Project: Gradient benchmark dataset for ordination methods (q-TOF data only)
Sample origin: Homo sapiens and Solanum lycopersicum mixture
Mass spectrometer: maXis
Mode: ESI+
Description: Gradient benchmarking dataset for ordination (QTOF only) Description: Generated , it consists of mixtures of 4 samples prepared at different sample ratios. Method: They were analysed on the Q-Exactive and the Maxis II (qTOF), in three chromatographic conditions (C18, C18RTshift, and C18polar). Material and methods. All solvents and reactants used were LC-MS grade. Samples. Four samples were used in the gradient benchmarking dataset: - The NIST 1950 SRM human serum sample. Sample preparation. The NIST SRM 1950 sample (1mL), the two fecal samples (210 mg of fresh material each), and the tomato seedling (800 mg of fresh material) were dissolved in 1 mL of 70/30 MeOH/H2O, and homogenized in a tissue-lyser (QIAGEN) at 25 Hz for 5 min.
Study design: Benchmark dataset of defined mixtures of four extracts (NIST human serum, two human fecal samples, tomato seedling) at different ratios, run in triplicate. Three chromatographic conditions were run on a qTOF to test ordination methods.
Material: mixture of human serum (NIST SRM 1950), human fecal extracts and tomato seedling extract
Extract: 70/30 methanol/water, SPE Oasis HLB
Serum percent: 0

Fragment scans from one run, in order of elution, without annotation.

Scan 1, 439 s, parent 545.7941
[104.108;12 152.057;9 184.074;100 185.070;13 246.957;6 264.973;13 282.980;18 300.988;13 313.267;7 369.248;8 384.289;6 385.302;6 494.010;8 496.337;11]

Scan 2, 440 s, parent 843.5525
[95.088;4 109.100;5 137.134;3 239.236;63 240.240;5 257.248;8 269.250;3 313.273;100 314.278;20 315.285;4 331.285;25 496.336;5 539.289;4 595.249;3]

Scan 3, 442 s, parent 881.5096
[104.111;3 149.135;4 227.145;4 313.274;11 331.219;3 371.982;3 375.026;5 404.165;3 555.296;3 595.249;100 596.252;22 597.249;13 613.247;10 614.253;5]

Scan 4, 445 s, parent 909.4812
[183.121;5 252.044;5 353.263;17 354.270;5 433.245;7 496.326;7 579.286;6 595.247;6 909.475;100]

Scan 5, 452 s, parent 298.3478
[135.080;3 156.176;4 158.190;16 159.085;3 186.220;18 187.225;6 266.996;3 268.987;2 298.346;100]

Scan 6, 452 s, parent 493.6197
[98.973;9 104.107;27 132.048;6 143.070;7 151.077;8 165.089;84 166.099;8 184.073;100 305.178;6 307.150;7 374.267;8 375.250;7 435.270;10 474.340;8]

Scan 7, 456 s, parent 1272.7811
[97.026;5 115.038;5 127.041;6 239.240;8 249.136;8 255.205;6 273.235;6 383.281;5 398.336;16 401.288;28 416.352;25 417.360;5 816.639;6 1272.781;100]

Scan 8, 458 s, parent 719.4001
[251.125;2 285.104;2 285.169;1 307.227;2 308.232;1 469.204;11 469.272;1 470.203;2 491.263;27 492.264;7 493.269;1 557.351;1 717.464;1 719.396;100]

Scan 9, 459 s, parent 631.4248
[309.127;2 317.178;31 318.178;5 335.189;100 336.193;16 337.187;2 337.208;3 353.201;37 354.207;5]

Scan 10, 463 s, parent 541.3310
[86.098;5 104.107;48 146.980;21 161.107;4 184.072;12 339.289;23 475.216;5 485.198;3 485.263;100 486.265;9 504.267;4 504.343;9 539.313;8 539.388;5]

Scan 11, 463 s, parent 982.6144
[104.108;23 184.073;39 504.344;7 505.344;2 522.354;100 523.358;21 524.365;3 544.341;3]

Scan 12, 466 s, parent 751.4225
[104.110;6 283.153;14 308.098;3 366.953;3 393.259;4 394.263;3 416.279;3 469.275;4 479.266;3 491.220;4 491.255;13 492.261;3 501.228;9 751.427;100]

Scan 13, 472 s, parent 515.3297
[145.101;2 203.052;3 255.975;2 291.126;3 331.141;2 332.155;2 335.254;2 367.177;6 459.234;2 497.256;2 497.328;12 498.326;7 513.319;2 515.323;100]

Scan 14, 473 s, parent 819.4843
[349.204;5 419.281;23 420.285;11 421.283;8 491.115;4 491.266;17 492.261;9 505.239;4 569.299;6 622.029;5 816.454;7 817.369;5 817.464;27 819.487;100]

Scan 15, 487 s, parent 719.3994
[243.086;2 303.076;2 335.259;2 337.278;1 421.229;1 441.172;17 442.179;5 469.205;2 491.255;3 497.301;2 519.291;10 520.296;4 717.378;2 719.397;100]

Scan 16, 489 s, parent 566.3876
[123.116;3 137.098;2 165.091;100 166.069;2 166.094;21 177.092;5 179.103;7 205.121;6 243.943;2 293.211;2 426.353;3 427.357;19 428.362;2 564.093;4]

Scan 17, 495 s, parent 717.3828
[91.044;3 109.028;3 112.997;4 147.114;4 249.109;7 259.214;4 311.257;5 333.246;4 339.214;3 417.260;5 445.242;3 467.190;11 491.265;26 717.379;100]

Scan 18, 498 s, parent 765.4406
[184.071;5 297.167;12 307.229;5 335.260;5 417.260;5 471.239;3 491.260;19 492.260;8 515.243;7 516.243;4 622.037;5 663.379;7 763.426;4 765.441;100]

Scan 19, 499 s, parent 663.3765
[123.042;19 137.061;17 193.124;16 229.147;27 243.081;21 277.087;16 293.138;17 349.246;18 363.213;18 413.174;62 414.161;18 491.262;100 492.250;32 622.031;19]

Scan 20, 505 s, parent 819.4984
[109.104;37 123.041;41 183.113;49 195.051;38 314.083;41 323.185;49 417.265;82 418.266;39 491.271;57 519.289;73 541.270;89 542.268;55 816.453;77 817.475;100]

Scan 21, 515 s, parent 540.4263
[102.091;10 123.115;12 283.260;29 284.266;13 300.292;4 314.273;2 340.321;100 341.324;24 342.328;4 366.340;7 367.339;3 540.422;13]

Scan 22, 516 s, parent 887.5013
[182.060;3 207.108;3 285.113;5 337.278;11 365.076;4 501.344;3 600.697;3 631.264;16 632.275;4 659.356;7 660.356;3 725.442;6 885.473;3 887.495;100]

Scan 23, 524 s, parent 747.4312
[183.038;1 184.070;1 251.123;2 292.681;1 311.258;3 319.225;2 335.255;2 353.202;1 469.210;9 470.214;2 519.294;14 520.297;4 521.289;1 747.429;100]

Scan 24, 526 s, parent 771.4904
[148.998;2 155.021;2 164.090;2 173.135;2 188.156;2 351.249;6 352.205;3 352.255;2 353.188;2 353.215;2 385.228;2 429.179;2 447.245;2 771.485;100]

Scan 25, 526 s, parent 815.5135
[184.072;4 319.232;1 333.152;2 377.271;3 485.261;12 486.248;3 487.273;2 490.330;6 491.293;2 491.320;2 507.235;2 524.370;2 813.436;2 815.511;100]

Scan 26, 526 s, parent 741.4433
[81.071;2 149.134;2 185.036;2 193.118;2 209.074;3 277.212;2 335.260;6 349.201;2 367.217;5 489.366;2 545.381;2 546.397;2 581.421;6 741.441;100]

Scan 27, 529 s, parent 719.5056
[103.038;4 285.096;3 331.227;7 351.208;3 351.249;44 352.257;8 353.264;8 391.244;100 392.248;31 393.250;6 519.294;4 615.275;3 657.280;4 717.385;13]

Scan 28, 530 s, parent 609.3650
[107.084;1 141.015;1 183.065;1 183.093;1 195.101;1 202.048;1 271.153;1 381.295;6 382.305;1 431.223;1 523.248;1 551.359;6 552.362;2 609.360;100]

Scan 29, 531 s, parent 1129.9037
[149.134;2 163.147;3 169.123;3 177.164;3 195.138;3 209.154;4 249.185;3 263.201;3 323.272;5 341.282;15 342.287;4 359.294;100 360.297;23 361.300;3]

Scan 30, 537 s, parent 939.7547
[339.220;22 340.223;4 357.231;56 358.236;10 375.241;10 639.486;100 640.490;38 641.494;8]
